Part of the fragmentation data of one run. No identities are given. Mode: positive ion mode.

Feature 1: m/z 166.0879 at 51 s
103.051 4
103.079 4
120.081 100
121.085 4
149.056 3
162.004 5
166.086 70

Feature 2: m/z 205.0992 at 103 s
115.972 9
146.058 8
159.090 6
164.077 7
164.946 6
170.058 11
177.986 5
186.952 11
188.071 100
189.073 22
205.096 33

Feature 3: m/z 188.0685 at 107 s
118.070 13
140.998 17
142.061 18
146.061 100
147.065 22
163.941 18
165.053 11
170.059 18
180.012 9
181.949 37

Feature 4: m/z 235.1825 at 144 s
86.096 15
93.046 3
177.088 4
190.151 4
195.978 4
212.006 3
212.965 3
235.180 100

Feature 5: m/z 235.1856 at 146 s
86.094 100

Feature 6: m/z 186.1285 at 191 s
95.081 10
102.967 10
109.062 18
116.067 12
127.036 9
145.111 16
151.109 9
162.008 10
163.114 100
181.123 21
181.947 28

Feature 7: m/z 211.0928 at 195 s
150.065 100
167.055 52
177.090 94

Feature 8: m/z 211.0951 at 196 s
178.052 7
192.093 13
196.957 8
211.093 100

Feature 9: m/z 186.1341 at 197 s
107.049 15
144.000 20
162.871 11
163.007 20
163.112 100
165.106 5
168.103 13
180.017 25
181.124 64
182.123 18

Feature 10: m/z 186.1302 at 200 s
97.046 17
97.989 20
151.113 18
160.006 17
163.113 100
164.046 5
181.123 50

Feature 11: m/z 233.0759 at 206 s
86.097 67
228.963 21
233.076 100

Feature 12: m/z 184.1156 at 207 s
79.021 20
97.966 34
136.009 15
143.088 12
156.145 12
159.970 22
160.964 14
161.099 69
162.098 19
163.118 14
167.026 11
179.109 5
184.112 100

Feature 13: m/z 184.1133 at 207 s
97.106 17
115.059 19
143.994 18
145.107 24
156.138 52
161.098 50
162.094 18
184.113 100

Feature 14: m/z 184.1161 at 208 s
131.959 6
159.971 7
160.983 8
161.101 65
163.114 22
165.087 8
166.096 7
184.114 100

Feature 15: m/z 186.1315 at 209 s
93.037 11
121.062 11
125.061 11
140.002 7
145.102 25
145.971 16
162.097 13
163.084 5
163.114 100
163.142 6
180.115 10
181.125 58
181.949 13
182.130 13
186.131 66

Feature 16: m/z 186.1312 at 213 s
93.018 5
93.056 6
97.991 10
99.060 10
111.077 9
127.099 22
145.107 37
151.110 7
155.109 8
163.115 100
163.168 6
163.970 10
164.127 9
181.125 28
181.951 13
186.132 38

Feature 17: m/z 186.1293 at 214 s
87.027 8
117.935 9
127.095 10
145.107 6
153.094 6
162.003 7
163.115 88
163.839 4
164.114 5
181.127 50
181.945 11
182.126 10
186.130 100

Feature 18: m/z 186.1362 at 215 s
103.060 12
121.074 17
126.038 14
145.105 15
146.959 22
149.130 9
151.112 6
163.115 100
164.104 9
165.026 9
169.119 10
180.012 12
181.124 32
182.122 13

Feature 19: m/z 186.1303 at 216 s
99.061 9
125.058 10
134.103 13
145.083 8
145.106 10
163.114 100
164.115 21
177.022 5
181.127 26
186.130 83

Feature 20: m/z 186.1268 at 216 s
107.047 8
115.967 7
133.103 7
145.100 8
163.110 100
164.117 19
173.018 5
176.021 7
176.977 7
180.108 6
181.125 63
186.126 72

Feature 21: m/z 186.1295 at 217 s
93.066 7
143.087 9
145.109 18
146.103 11
163.114 100
164.111 13
165.112 9
181.126 26
182.136 6
186.132 37

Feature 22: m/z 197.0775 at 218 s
140.070 10
151.980 8
157.157 17
168.099 11
197.078 100

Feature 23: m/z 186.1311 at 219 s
85.096 11
93.032 9
97.099 11
127.093 8
128.091 8
145.102 12
157.125 5
163.114 100
164.117 20
181.124 69
186.131 75

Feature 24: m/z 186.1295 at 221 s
90.048 16
97.991 9
99.058 15
145.103 12
163.089 6
163.117 89
164.115 8
181.127 13
186.131 100

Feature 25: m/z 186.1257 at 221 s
127.092 21
145.105 16
146.107 3
161.098 7
163.113 100
164.120 10
180.108 4
181.125 57

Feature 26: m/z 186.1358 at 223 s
103.058 8
109.028 7
127.094 35
145.104 17
163.115 100
164.117 15
164.842 5
165.111 7
169.082 8
181.122 69
182.122 6
183.061 8

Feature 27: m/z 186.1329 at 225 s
89.041 11
93.033 8
99.061 12
127.099 9
138.978 10
142.985 9
145.102 12
162.102 5
163.114 100
165.122 8
181.123 33
182.115 7

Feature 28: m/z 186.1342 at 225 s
75.025 7
79.022 7
98.983 6
117.974 6
134.963 5
141.091 8
145.105 11
146.104 5
163.112 100
164.108 17
181.056 4
181.123 41
181.952 9

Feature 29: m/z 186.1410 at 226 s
79.023 6
95.011 7
96.009 9
99.063 7
117.068 12
127.094 7
135.090 9
145.104 12
145.923 6
146.111 7
150.974 6
161.100 7
163.114 100
164.113 15
181.127 18

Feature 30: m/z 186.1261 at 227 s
79.022 4
93.038 8
95.015 11
107.051 3
128.951 5
135.083 4
145.101 16
163.114 100
163.941 5
163.968 8
164.113 9
166.995 6
180.016 7
181.125 40
181.945 4

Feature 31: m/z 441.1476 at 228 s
135.081 73
151.039 64
162.970 100
209.078 49
221.078 92
234.043 74
245.134 60
317.206 93
357.131 48
372.917 68
410.356 19

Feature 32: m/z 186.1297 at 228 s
89.039 13
127.093 19
163.114 100
181.124 52
182.128 21
186.132 70

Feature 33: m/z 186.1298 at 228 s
86.071 4
93.039 3
102.047 5
127.097 12
129.086 5
145.108 11
162.103 7
163.115 97
164.122 10
169.087 4
177.018 11
181.124 34
182.133 4
186.132 100

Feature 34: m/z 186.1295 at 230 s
95.014 9
99.064 16
127.099 9
140.141 4
145.103 16
163.115 89
164.117 26
165.121 13
169.981 9
177.021 10
179.996 13
180.025 9
181.123 33
182.129 10
186.129 100

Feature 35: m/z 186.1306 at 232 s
105.934 6
125.088 5
127.096 5
129.978 4
135.084 4
145.104 7
154.064 6
163.112 100
164.120 12
165.798 5
181.121 21
181.946 6
182.136 4
186.132 62

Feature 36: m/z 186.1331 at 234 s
93.041 4
95.017 5
107.053 4
127.018 4
143.089 3
145.105 18
146.106 4
147.091 5
156.021 2
163.036 4
163.114 64
164.115 10
165.106 2
181.127 3
181.960 5
186.130 100

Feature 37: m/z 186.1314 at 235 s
89.046 5
104.041 4
127.092 11
145.101 13
163.112 99
164.031 6
164.114 6
181.126 26
182.135 8
186.129 100

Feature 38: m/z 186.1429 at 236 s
79.025 11
88.023 7
89.036 8
93.034 9
107.054 8
127.098 11
143.992 9
145.105 20
159.006 12
161.100 5
163.114 100
164.114 25
164.968 6
181.126 82
181.955 8

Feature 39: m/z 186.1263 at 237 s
121.066 5
127.088 9
145.101 8
161.972 4
163.113 75
164.116 5
181.127 35
181.948 3
182.129 3
186.129 100

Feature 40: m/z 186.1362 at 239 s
93.037 6
97.967 7
101.043 8
103.054 5
127.099 11
145.103 6
159.082 8
162.953 3
163.116 100
164.126 6
181.126 26
181.973 5
186.132 48

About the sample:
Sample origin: Homo sapiens
MS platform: maXis
Preparation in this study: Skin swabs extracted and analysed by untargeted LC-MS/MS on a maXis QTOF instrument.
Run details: material: skin swab; clinical group: healthy
Data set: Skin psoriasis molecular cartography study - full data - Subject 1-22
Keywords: Skin, Psoriasis
